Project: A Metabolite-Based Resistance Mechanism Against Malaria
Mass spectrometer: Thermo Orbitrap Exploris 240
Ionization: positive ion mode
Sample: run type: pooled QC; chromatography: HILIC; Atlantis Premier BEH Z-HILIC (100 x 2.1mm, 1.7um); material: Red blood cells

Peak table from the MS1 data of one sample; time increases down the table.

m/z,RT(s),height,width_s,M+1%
843.000,854,6.7e4,20,-
850.281,855,1.1e5,12,-
841.943,855,8.9e4,28,-
842.721,856,1.6e5,13,-
794.471,856,1.6e5,9,-
757.652,856,1.2e5,10,-
888.761,856,1.2e5,8,-
837.885,856,1.1e5,8,-
891.468,856,9.0e4,35,-
757.702,856,6.9e4,9,-
798.315,857,1.3e5,10,-
887.349,857,1.2e5,15,-
892.233,857,8.8e4,11,-
805.530,858,1.3e5,6,-
894.054,858,8.9e4,17,-
898.641,858,6.7e4,5,-
194.117,859,3.2e5,30,-
796.053,859,1.3e5,5,-
794.735,859,1.2e5,23,-
889.528,859,1.1e5,21,-
888.936,859,9.7e4,11,-
893.878,859,8.2e4,18,-
850.167,859,6.9e4,11,-
800.207,860,1.5e5,12,-
798.630,860,1.5e5,6,72
802.418,860,1.1e5,6,-
848.217,860,7.7e4,15,-
893.293,861,2.1e5,6,-
842.777,861,1.7e5,17,-
798.368,861,1.6e5,9,-
839.609,861,1.1e5,14,-
840.887,861,1.1e5,5,-
794.999,861,9.7e4,6,-
844.943,861,8.3e4,6,-
758.600,861,8.0e4,8,-
805.740,862,1.5e5,7,-
799.051,862,1.4e5,18,-
838.273,862,1.2e5,4,-
795.998,862,1.2e5,13,-
858.394,862,1.2e5,6,-
798.000,862,1.1e5,8,-
261.036,862,9.8e4,21,-
847.052,862,9.5e4,16,-
779.973,862,9.1e4,6,-
886.173,862,8.6e4,8,-
758.549,862,8.4e4,7,-
846.218,862,7.7e4,11,-
848.829,862,7.1e4,7,-
846.774,863,1.5e5,18,-
839.496,863,8.9e4,16,-
758.300,863,8.8e4,6,-
723.143,863,8.8e4,7,-
844.161,863,8.2e4,12,-
837.217,863,7.4e4,6,-
840.277,864,2.1e5,5,56
796.736,864,1.5e5,15,-
838.107,864,1.4e5,10,-
687.081,864,1.4e5,10,-
892.409,864,1.2e5,18,-
893.937,864,9.6e4,12,-
845.662,864,9.5e4,17,-
803.158,864,8.8e4,7,-
893.529,864,1.8e5,14,-
74.097,864,1.5e5,6,-
892.819,864,1.2e5,10,-
793.892,864,1.0e5,8,-
838.385,864,9.8e4,33,78
837.329,864,9.2e4,16,-
795.472,864,7.7e4,19,-
793.945,864,6.7e4,10,-
842.278,865,2.0e5,6,-
805.582,865,1.4e5,10,-
802.472,865,1.3e5,10,-
756.450,865,1.1e5,10,-
841.998,865,1.1e5,9,-
805.636,865,9.1e4,6,-
836.278,865,7.4e4,6,-
886.644,865,6.7e4,5,-
887.173,866,1.5e5,9,-
844.552,866,1.5e5,6,-
840.220,866,1.5e5,12,-
846.831,866,1.4e5,6,-
838.164,866,1.3e5,5,67
887.230,866,1.3e5,7,-
245.233,866,1.2e5,32,-
838.329,866,1.1e5,6,-
797.633,866,1.0e5,6,-
887.525,866,9.6e4,6,-
797.788,866,8.8e4,6,-
885.686,866,6.6e4,6,-
842.665,867,1.9e5,23,-
234.144,867,1.6e5,6,-
795.049,867,1.5e5,4,-
798.473,867,1.4e5,12,-
837.941,867,1.2e5,9,57
840.108,867,9.7e4,16,-
885.465,867,8.6e4,32,-
838.608,867,8.1e4,6,-
802.210,867,6.8e4,9,-
843.442,868,2.5e5,8,-
723.287,868,1.6e5,11,-
844.719,868,1.4e5,29,-
896.291,868,1.2e5,12,-
885.578,868,1.1e5,17,-
888.408,868,1.0e5,25,-
886.762,868,8.0e4,8,-
721.144,869,1.9e5,16,-
891.940,869,1.8e5,12,-
757.651,869,1.5e5,6,-
896.703,869,1.3e5,7,-
756.497,869,1.2e5,5,-
885.521,869,1.2e5,16,-
839.554,869,1.1e5,31,-
846.607,869,1.1e5,21,-
887.938,869,1.1e5,15,-
882.352,869,9.8e4,6,-
890.233,869,9.1e4,10,-
723.240,870,1.7e5,14,-
844.829,870,1.5e5,18,-
889.644,870,1.4e5,27,-
889.587,870,1.4e5,11,-
850.446,870,1.1e5,15,-
797.684,870,1.1e5,24,-
894.467,870,8.6e4,13,-
759.350,871,3.3e5,9,-
842.721,871,1.6e5,15,-
799.685,871,1.5e5,15,-
896.645,871,1.3e5,7,-
799.633,871,1.3e5,11,-
891.525,871,1.3e5,14,-
794.577,871,1.2e5,11,-
799.997,871,1.1e5,18,-
894.524,871,1.0e5,17,-
890.175,871,7.9e4,10,-
837.166,871,7.1e4,10,-
838.052,872,1.3e5,5,-
779.790,872,1.2e5,32,-
798.526,872,1.1e5,7,-
888.997,872,1.1e5,24,-
836.331,872,1.0e5,6,-
794.209,872,9.9e4,4,-
754.446,872,9.5e4,7,-
894.230,872,9.2e4,14,-
839.666,872,8.7e4,10,-
798.368,873,2.0e5,6,-
888.291,873,2.0e5,15,-
794.316,873,1.2e5,6,-
886.522,873,9.7e4,6,-
799.789,873,7.2e4,9,-
840.832,874,1.4e5,14,-
891.706,874,1.1e5,28,-
798.946,874,1.1e5,22,-
838.163,874,1.1e5,5,75
844.886,874,1.0e5,14,-
889.467,874,9.5e4,13,-
845.550,874,7.4e4,6,-
845.775,874,6.9e4,9,-
759.401,875,2.4e5,18,-
846.998,875,1.8e5,18,-
896.526,875,1.7e5,9,-
793.944,875,1.6e5,9,-
887.291,875,1.1e5,28,-
887.703,875,1.0e5,10,-
839.831,875,9.7e4,19,-
798.420,876,2.0e5,8,-
882.408,876,1.7e5,10,-
779.335,876,1.2e5,12,-
885.631,876,1.2e5,21,-
795.523,876,1.0e5,4,-
796.630,876,9.9e4,12,-
848.164,876,7.2e4,10,-
844.386,876,1.9e5,6,-
796.474,876,1.3e5,11,-
885.690,876,1.2e5,6,-
896.349,876,9.7e4,8,-
758.099,876,8.4e4,6,-
886.173,876,8.1e4,7,-
892.469,876,7.1e4,6,-
890.291,877,1.8e5,8,-
841.998,877,1.3e5,10,72
888.583,877,1.2e5,12,-
896.761,877,1.2e5,25,-
885.852,877,1.0e5,7,-
858.227,877,8.6e4,12,-
756.599,877,8.3e4,9,-
888.644,877,8.1e4,6,-
794.102,878,1.5e5,7,-
887.524,878,8.9e4,6,-
758.251,879,1.9e5,6,-
896.585,879,1.8e5,17,-
839.109,879,1.6e5,30,-
836.052,879,1.1e5,6,-
844.775,879,1.1e5,6,-
688.547,879,1.0e5,17,-
234.181,879,9.1e4,5,-
840.165,880,1.7e5,21,-
857.769,880,1.3e5,18,-
839.722,881,1.6e5,22,-
844.219,881,1.4e5,20,-
893.820,881,7.8e4,7,-
